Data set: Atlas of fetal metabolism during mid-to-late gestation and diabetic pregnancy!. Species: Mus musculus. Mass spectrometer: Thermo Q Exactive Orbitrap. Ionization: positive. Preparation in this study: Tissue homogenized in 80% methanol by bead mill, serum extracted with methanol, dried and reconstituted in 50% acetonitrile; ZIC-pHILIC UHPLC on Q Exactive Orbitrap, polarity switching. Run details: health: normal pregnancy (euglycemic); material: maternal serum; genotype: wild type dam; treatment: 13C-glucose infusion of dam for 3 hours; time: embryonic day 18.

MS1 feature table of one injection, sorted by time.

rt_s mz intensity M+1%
1589 205.118 4.7e3 -
1589 173.136 4.4e3 -
1589 211.096 4.0e3 -
1589 159.157 3.9e3 -
1589 137.025 3.9e3 -
1593 157.133 5.1e3 -
1593 338.883 3.8e3 -
1596 212.130 3.2e4 -
1596 212.063 2.6e4 -
1600 212.136 9.8e3 -
1600 288.195 3.8e3 -
1603 212.012 3.8e4 -
1603 243.194 4.9e3 -
1603 179.106 4.8e3 -
1603 237.185 4.5e3 -
1603 137.096 4.0e3 -
1603 188.164 4.0e3 -
1607 239.236 4.3e3 -
1614 212.052 9.4e3 -
1614 140.070 4.7e3 -
1614 214.143 4.2e3 -
1614 241.144 4.2e3 -
1614 137.025 3.9e3 -
1614 229.126 3.7e3 -
1617 167.081 4.3e3 -
1617 204.086 4.1e3 -
1624 171.106 5.8e3 -
1628 215.138 4.5e3 -
1635 81.017 5.7e3 -
1635 570.455 4.7e3 -
1638 212.090 6.9e4 -
1638 171.120 7.6e3 -
1638 138.091 5.2e3 -
1638 251.200 4.4e3 -
1638 159.157 4.3e3 -
1638 240.135 4.2e3 -
1642 212.010 2.6e4 -
1642 104.099 5.8e3 -
1642 215.102 4.7e3 -
1642 141.065 4.6e3 -
1642 152.070 4.2e3 -
1642 346.030 4.0e3 -
1642 170.081 3.9e3 -
1649 251.127 5.3e3 -
1649 216.232 4.3e3 -
1652 247.226 4.5e3 -
1652 467.145 4.4e3 -
1659 468.387 4.3e3 -
1662 232.190 4.6e3 -
